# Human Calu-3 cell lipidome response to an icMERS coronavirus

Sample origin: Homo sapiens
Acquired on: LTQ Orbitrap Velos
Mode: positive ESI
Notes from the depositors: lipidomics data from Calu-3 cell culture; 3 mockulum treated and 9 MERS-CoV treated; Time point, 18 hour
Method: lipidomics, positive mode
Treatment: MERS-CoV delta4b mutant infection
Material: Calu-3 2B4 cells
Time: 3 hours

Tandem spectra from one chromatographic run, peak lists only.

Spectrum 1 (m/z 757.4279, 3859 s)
184.039 12
342.053 17
379.467 34
381.450 100
382.790 13
697.681 40
698.642 20
739.051 11
739.843 17
740.545 52

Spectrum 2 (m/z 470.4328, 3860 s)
270.318 91
452.452 100

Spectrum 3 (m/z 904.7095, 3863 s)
183.981 100
592.510 8
721.751 5
763.721 15
822.767 3
843.713 5
844.687 19
845.679 9
886.874 5
887.824 3

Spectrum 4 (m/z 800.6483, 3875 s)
184.026 100
461.513 3
504.409 5
659.716 40
739.740 6
740.716 71
741.725 28
757.648 5
781.834 4
782.807 5

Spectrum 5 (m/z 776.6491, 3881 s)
184.022 100
185.017 3
385.321 2
392.343 6
577.648 2
591.674 6
635.712 4
758.543 2

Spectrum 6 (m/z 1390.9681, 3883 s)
727.570 43
756.376 41
817.559 81
843.714 39
938.662 60
1331.094 48
1348.447 67
1355.585 58
1372.481 49
1373.251 100

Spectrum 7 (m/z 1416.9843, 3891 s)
547.574 14
817.500 29
825.522 54
827.566 17
843.556 88
853.549 48
871.677 100
897.586 42
1163.690 15
1399.113 20

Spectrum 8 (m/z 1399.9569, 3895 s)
575.604 57
601.644 51
823.607 55
824.627 69
825.565 51
827.542 42
850.605 64
851.641 100
852.615 51
1382.166 41

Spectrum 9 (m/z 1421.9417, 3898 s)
547.527 21
573.524 33
575.540 34
601.570 22
821.465 59
829.423 5
847.508 99
849.482 100
873.502 7
875.499 67

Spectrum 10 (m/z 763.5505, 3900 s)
183.963 100
184.946 27
407.480 29
423.410 23
437.438 46
578.594 29
621.804 25
622.676 96
744.698 16
745.690 27

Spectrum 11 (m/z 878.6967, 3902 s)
183.989 100
592.580 3
695.765 2
737.010 3
737.762 43
817.778 3
818.718 37
819.702 24
834.722 2

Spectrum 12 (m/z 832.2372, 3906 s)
149.045 28
184.073 27
221.084 47
281.051 46
285.010 17
299.062 29
341.018 26
355.070 100
359.029 17
415.037 24

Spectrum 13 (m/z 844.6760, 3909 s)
184.034 100
185.090 3
659.736 19
703.727 3
784.914 2
785.744 21
786.774 6
825.983 2
826.918 5

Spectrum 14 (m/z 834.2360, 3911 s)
149.045 48
221.084 67
281.051 57
282.051 24
285.009 22
299.061 37
341.018 23
355.070 100
356.070 49
357.067 69

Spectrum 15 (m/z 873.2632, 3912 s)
184.102 100
185.060 20
599.606 100
687.777 78
688.793 23
813.761 97
814.705 39
837.913 14
855.014 60
855.887 49

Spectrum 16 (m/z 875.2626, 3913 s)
600.938 9
601.693 28
689.709 12
690.851 29
733.757 10
734.727 7
815.669 100
816.744 52
831.790 8
856.778 11

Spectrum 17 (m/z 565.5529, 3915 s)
126.994 22
155.064 22
169.087 29
183.067 30
239.147 24
253.156 47
291.248 52
297.234 51
309.256 100
565.547 38

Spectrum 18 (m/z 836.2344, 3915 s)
149.045 49
221.084 56
223.081 32
281.051 40
283.048 41
343.016 27
355.070 53
356.071 50
357.067 100
358.068 33

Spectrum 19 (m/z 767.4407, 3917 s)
339.967 16
375.383 35
393.352 100
626.635 8
647.692 9
668.749 6
669.610 14
707.498 13
708.568 10
750.202 30

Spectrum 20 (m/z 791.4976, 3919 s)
183.991 21
321.998 18
417.494 48
435.494 100
605.639 10
606.667 69
649.747 24
650.749 14
773.911 9
774.562 18

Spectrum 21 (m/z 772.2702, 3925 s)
147.066 7
149.045 18
184.073 100
207.032 9
221.084 48
225.043 23
239.095 14
281.051 18
295.103 13
299.061 11

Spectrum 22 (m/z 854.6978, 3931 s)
184.007 100
592.678 2
655.799 3
673.835 3
674.860 2
713.061 3
713.777 41
794.780 13
795.760 12
836.933 4

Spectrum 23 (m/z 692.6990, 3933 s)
97.101 3
109.100 3
184.073 100
309.280 2

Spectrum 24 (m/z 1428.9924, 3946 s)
575.673 48
576.651 100
577.700 50
601.648 40
602.652 71
850.639 29
851.617 60
852.622 89
853.777 61
1411.385 37

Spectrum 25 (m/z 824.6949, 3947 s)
183.985 2
525.441 15
549.536 100
551.468 23
553.455 14
579.511 19
765.619 25
806.973 6
807.674 16

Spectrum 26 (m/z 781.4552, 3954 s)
340.037 19
389.446 44
406.684 8
407.464 100
762.707 2
763.874 8
764.534 16

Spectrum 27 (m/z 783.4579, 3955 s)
340.061 20
341.996 20
389.444 38
391.459 33
407.439 100
409.458 92
723.613 74
724.586 54
765.286 14
766.427 57

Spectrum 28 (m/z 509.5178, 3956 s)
135.127 6
149.147 7
163.191 7
181.196 6
209.232 7
294.356 6
308.386 6
322.383 6
453.705 99
455.490 100

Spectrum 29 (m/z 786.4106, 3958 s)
184.073 100
313.273 2
339.289 10
367.320 3
392.292 4
395.351 20
423.382 2
786.413 18

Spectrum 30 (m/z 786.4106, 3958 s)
184.000 57
339.286 7
364.296 10
392.334 100
395.392 30
420.371 18
448.366 55
474.449 14
645.693 8
768.768 35

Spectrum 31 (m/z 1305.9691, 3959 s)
653.774 31
782.743 83
909.869 32
1115.677 48
1134.023 30
1246.072 50
1287.339 81
1288.229 100
1289.245 59
1297.838 65

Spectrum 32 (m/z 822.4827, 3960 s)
183.970 100
423.367 4
681.664 7
724.740 5
762.756 4
763.660 43
779.795 20
804.133 5
804.819 9
805.757 7

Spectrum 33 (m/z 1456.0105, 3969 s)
601.627 60
602.618 100
603.696 52
851.690 31
852.593 36
855.649 33
878.677 37
879.723 64
881.785 50
1438.118 93

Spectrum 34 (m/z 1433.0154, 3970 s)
709.605 49
845.682 49
849.655 96
850.617 42
857.966 38
858.760 100
867.746 37
1089.510 37
1414.530 65
1415.445 59

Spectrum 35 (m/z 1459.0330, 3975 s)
853.701 87
857.553 38
858.509 22
859.597 26
867.599 65
871.620 65
881.639 18
885.563 100
897.766 27
1441.327 24

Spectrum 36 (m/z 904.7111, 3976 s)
183.987 100
594.597 8
763.801 21
843.859 6
844.766 81
845.739 42
860.790 6
886.097 7
887.027 13
887.886 11

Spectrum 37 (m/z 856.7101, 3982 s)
184.026 100
185.026 3
592.688 3
715.795 25
838.932 3

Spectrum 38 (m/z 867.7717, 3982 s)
125.000 6
146.982 12
184.073 100
185.077 12
683.649 2
684.659 12

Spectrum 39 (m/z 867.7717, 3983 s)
184.035 10
684.734 5
687.852 3
726.793 4
743.785 14
782.709 5
807.779 37
808.739 100
809.482 5
849.960 9

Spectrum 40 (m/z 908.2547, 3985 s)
149.045 48
184.073 100
221.084 73
225.043 33
281.051 42
341.017 60
355.070 75
356.070 39
357.067 44
359.028 42

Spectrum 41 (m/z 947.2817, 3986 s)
864.717 16
865.852 32
869.975 17
887.016 35
887.910 17
888.914 34
911.450 14
912.229 15
928.936 68
929.846 100

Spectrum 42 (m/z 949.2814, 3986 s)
535.370 17
866.865 46
867.894 36
889.875 22
890.752 20
912.862 29
913.831 54
931.016 100
931.986 61
932.822 22

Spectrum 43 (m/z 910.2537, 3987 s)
149.045 66
184.073 52
221.084 83
281.051 48
341.017 55
343.015 83
355.070 65
356.071 52
357.068 100
361.026 51

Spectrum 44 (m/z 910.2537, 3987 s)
343.019 21
355.072 30
356.068 30
357.065 50
358.063 18
429.091 42
430.130 45
431.115 100
432.098 46
433.090 34

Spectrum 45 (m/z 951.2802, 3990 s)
549.525 24
865.806 48
866.849 47
868.860 23
891.769 25
892.809 33
893.900 23
915.815 23
932.947 76
933.951 100

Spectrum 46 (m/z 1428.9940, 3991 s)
575.449 60
603.689 72
604.727 65
852.537 66
854.598 51
880.661 58
907.755 39
1371.479 44
1412.335 51
1413.181 100

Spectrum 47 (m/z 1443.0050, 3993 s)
849.259 63
851.085 60
865.614 37
866.660 100
868.569 77
1187.275 44
1383.364 47
1424.635 87
1425.378 81
1426.514 36

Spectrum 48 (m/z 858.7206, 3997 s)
184.014 100
184.984 21
185.970 7
799.685 3
815.601 3
840.105 2
840.941 4

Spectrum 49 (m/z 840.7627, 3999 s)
390.291 16
392.298 26
418.281 13
451.458 15
474.393 100
502.450 18
655.633 20
699.739 13
781.759 36
822.801 28

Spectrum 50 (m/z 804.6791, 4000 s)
183.990 100
184.988 5
605.638 12
663.714 4
786.807 3

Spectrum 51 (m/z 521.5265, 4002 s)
149.098 98
163.152 88
167.107 82
181.140 91
237.237 84
265.271 93
293.337 89
307.334 86
321.384 93
335.400 100

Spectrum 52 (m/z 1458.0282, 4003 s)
601.442 53
602.722 70
603.617 90
604.612 100
605.637 56
857.649 64
875.650 34
879.733 56
1439.518 41
1440.408 39

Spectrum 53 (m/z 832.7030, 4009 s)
184.009 100
184.974 25
185.985 7
281.124 5
355.163 2
575.518 12
576.579 6
691.864 6
773.514 4
814.826 4

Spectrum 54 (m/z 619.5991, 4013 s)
137.057 6
149.042 6
205.121 6
297.295 7
345.367 52
363.379 100
368.400 11
373.396 12
391.418 16
601.659 14

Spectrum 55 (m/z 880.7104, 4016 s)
183.988 73
594.607 3
605.628 2
696.769 2
697.732 3
739.766 5
819.857 10
820.735 100
821.704 57
862.908 3

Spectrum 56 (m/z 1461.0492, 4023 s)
575.607 59
850.811 55
854.576 72
857.453 77
859.614 65
860.654 52
871.665 47
884.611 59
886.602 100
1443.464 53

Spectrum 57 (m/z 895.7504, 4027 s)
184.069 6
659.869 5
706.893 4
712.780 17
810.884 5
835.710 25
836.800 100
837.824 5
877.920 19
879.051 7

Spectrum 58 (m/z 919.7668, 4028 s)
127.854 9
146.981 15
184.073 100
185.078 11
345.189 9
467.808 9
500.136 9
639.143 18
737.641 10
884.523 9

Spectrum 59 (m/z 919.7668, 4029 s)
550.565 22
639.091 29
648.635 24
735.690 25
832.685 33
859.742 100
860.653 70
861.787 50
900.942 29
901.975 100

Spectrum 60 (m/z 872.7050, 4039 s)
183.997 100
504.491 2
608.666 5
616.678 3
687.704 18
813.713 5
814.779 3
853.954 5
854.820 8
855.738 5

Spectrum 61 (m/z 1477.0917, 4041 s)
601.561 40
602.622 35
873.532 16
874.559 22
875.564 100
876.529 97
877.559 11
878.555 11
900.534 8
902.582 7

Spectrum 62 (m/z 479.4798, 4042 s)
95.085 90
97.101 64
109.101 63
111.117 43
121.101 26
123.117 44
135.117 36
149.132 29
425.435 100
479.485 95

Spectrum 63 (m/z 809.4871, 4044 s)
340.013 16
416.814 3
417.498 50
435.450 100
792.282 16

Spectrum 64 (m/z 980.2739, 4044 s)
149.045 73
221.084 89
225.043 47
281.051 100
299.061 58
341.018 78
342.018 38
355.070 74
356.070 42
359.029 52

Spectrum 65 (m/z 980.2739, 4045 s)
149.045 67
221.084 95
225.043 48
281.051 100
299.061 66
341.018 93
355.070 92
359.029 67
415.037 47
429.088 28

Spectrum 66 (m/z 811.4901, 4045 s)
340.091 21
341.095 15
342.057 13
417.500 46
435.525 100
437.523 80
751.746 35
752.685 13
793.338 12
794.457 44

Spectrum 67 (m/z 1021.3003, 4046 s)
593.698 18
612.689 24
613.624 53
658.550 66
659.696 21
960.905 33
961.879 42
962.727 20
1003.055 100
1004.019 41

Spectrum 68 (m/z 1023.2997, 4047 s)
717.568 36
777.556 46
805.663 35
936.083 33
949.277 41
962.436 100
965.135 66
988.167 33
1005.076 65
1005.986 73

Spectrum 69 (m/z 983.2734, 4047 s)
149.045 95
221.084 100
225.043 62
281.051 91
282.051 53
299.061 59
341.017 70
342.018 55
355.069 74
356.071 54

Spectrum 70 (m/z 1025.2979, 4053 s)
339.359 13
577.606 22
755.795 18
879.019 20
964.054 31
965.823 30
988.069 17
995.855 35
1007.076 94
1007.998 100

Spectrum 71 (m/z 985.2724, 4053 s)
149.045 93
221.084 100
223.081 53
225.043 55
281.051 76
282.051 57
283.048 65
343.015 78
356.070 54
357.067 74

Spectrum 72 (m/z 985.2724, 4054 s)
281.049 51
282.043 50
283.074 62
357.090 40
430.197 57
431.141 100
432.111 91
433.132 39
505.192 62
506.189 64

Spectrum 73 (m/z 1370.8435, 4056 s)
763.676 42
809.877 40
810.966 34
819.750 40
823.600 100
1197.918 33
1268.119 36
1292.624 34
1353.346 61
1354.212 69

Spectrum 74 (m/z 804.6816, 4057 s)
184.011 100
184.986 3
605.633 19
619.677 2
663.685 2
745.403 3
786.840 3

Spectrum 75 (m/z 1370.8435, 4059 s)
767.607 32
832.846 39
850.713 36
1296.324 38
1297.281 51
1308.563 52
1310.233 38
1311.317 51
1352.319 100
1353.198 73

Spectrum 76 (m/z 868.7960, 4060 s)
146.982 12
184.073 100
207.998 11
661.612 2
663.627 4
685.582 3
685.677 7
809.671 5

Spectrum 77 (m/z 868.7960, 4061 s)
183.996 12
451.436 12
581.574 11
592.615 27
593.599 39
683.723 11
685.671 11
809.742 100
850.912 13
851.784 20

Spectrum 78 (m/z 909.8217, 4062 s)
125.000 3
184.073 100
185.077 20
186.078 11
281.172 13
283.019 12
603.459 6
625.444 12
626.446 2
651.527 4

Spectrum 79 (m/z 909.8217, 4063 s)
603.586 4
625.494 10
626.417 5
649.607 9
651.662 7
734.837 4
850.766 4
891.916 16
892.891 5
909.832 100

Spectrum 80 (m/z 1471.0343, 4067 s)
851.660 44
852.574 30
866.832 100
868.698 37
870.574 32
877.453 54
878.557 59
879.622 60
880.676 49
1453.072 63

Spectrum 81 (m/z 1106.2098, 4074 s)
296.331 5
297.334 3
552.608 53
553.611 100
554.614 51
555.616 5

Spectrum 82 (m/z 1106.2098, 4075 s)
553.017 100
553.693 100
554.433 38

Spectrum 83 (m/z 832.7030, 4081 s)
184.025 100
184.997 24
186.017 9
355.023 3
633.806 3
647.768 4
649.782 2
691.789 27
773.618 6
814.931 8

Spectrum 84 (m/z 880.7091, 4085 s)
184.033 9
553.559 24
579.589 27
581.606 9
605.672 100
607.599 6
820.769 21
821.753 10
862.830 3
863.790 10

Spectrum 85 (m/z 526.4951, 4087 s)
268.300 1
269.303 1
296.331 1
297.335 1
507.569 1
526.498 100

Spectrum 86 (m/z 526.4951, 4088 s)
356.430 39
454.531 44
507.702 55
508.525 100
509.509 96

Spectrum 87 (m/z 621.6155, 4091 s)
155.059 42
183.092 43
211.136 42
225.158 46
239.265 59
297.245 72
309.314 70
347.386 78
365.391 100
379.428 65

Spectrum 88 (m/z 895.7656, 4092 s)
95.085 3
146.982 70
184.073 100
185.077 10
627.533 4
689.641 7
690.647 28
711.623 10
712.629 37
836.623 9

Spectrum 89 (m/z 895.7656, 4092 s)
487.392 3
622.681 4
711.737 10
712.741 16
810.706 6
835.712 56
836.704 100
837.919 4
877.944 11
878.890 7

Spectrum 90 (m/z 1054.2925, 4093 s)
149.045 50
221.084 83
225.043 42
281.051 77
285.010 26
299.061 47
341.018 54
355.070 100
359.029 37
415.036 32

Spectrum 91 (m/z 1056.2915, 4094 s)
149.045 73
221.084 100
225.043 50
281.051 81
299.062 54
341.017 48
355.070 92
356.070 39
357.068 34
359.029 37

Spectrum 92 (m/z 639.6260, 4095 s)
201.011 44
313.321 13
433.225 12
579.439 6
581.564 6
583.391 8
603.554 10
604.728 9
621.622 100
622.690 16

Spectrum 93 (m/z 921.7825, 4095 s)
437.418 24
493.511 30
494.496 27
521.468 34
522.524 34
552.658 100
647.611 54
648.624 57
861.803 70
862.721 96

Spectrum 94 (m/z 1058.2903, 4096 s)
147.066 39
149.045 100
221.084 83
225.043 49
281.051 73
282.052 39
283.048 47
285.010 34
299.062 47
343.016 37

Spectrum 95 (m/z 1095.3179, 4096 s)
390.258 31
490.477 34
491.396 24
633.647 74
1035.599 25
1036.240 40
1037.115 45
1038.119 41
1078.243 100
1079.052 100

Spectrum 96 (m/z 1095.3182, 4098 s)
392.408 23
490.368 88
491.382 34
772.692 25
773.628 22
784.720 24
1034.965 44
1035.936 24
1077.083 100
1077.946 80

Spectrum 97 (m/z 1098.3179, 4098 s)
426.112 14
957.003 14
1036.665 13
1038.033 40
1038.977 35
1062.163 15
1062.958 15
1070.543 21
1080.082 100
1081.067 82

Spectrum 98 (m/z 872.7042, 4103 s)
183.992 100
543.539 17
544.590 6
617.620 9
618.568 7
643.563 9
644.602 6
687.760 8
813.692 7
854.891 9

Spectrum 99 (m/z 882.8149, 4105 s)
184.015 100
479.574 23
580.593 21
581.592 23
606.715 35
607.707 59
822.606 21
823.776 26
865.181 30
865.888 39

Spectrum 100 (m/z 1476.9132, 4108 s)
601.691 38
602.566 32
873.586 11
874.553 15
875.573 94
876.580 100
877.636 10
878.633 8
900.615 6
901.645 6
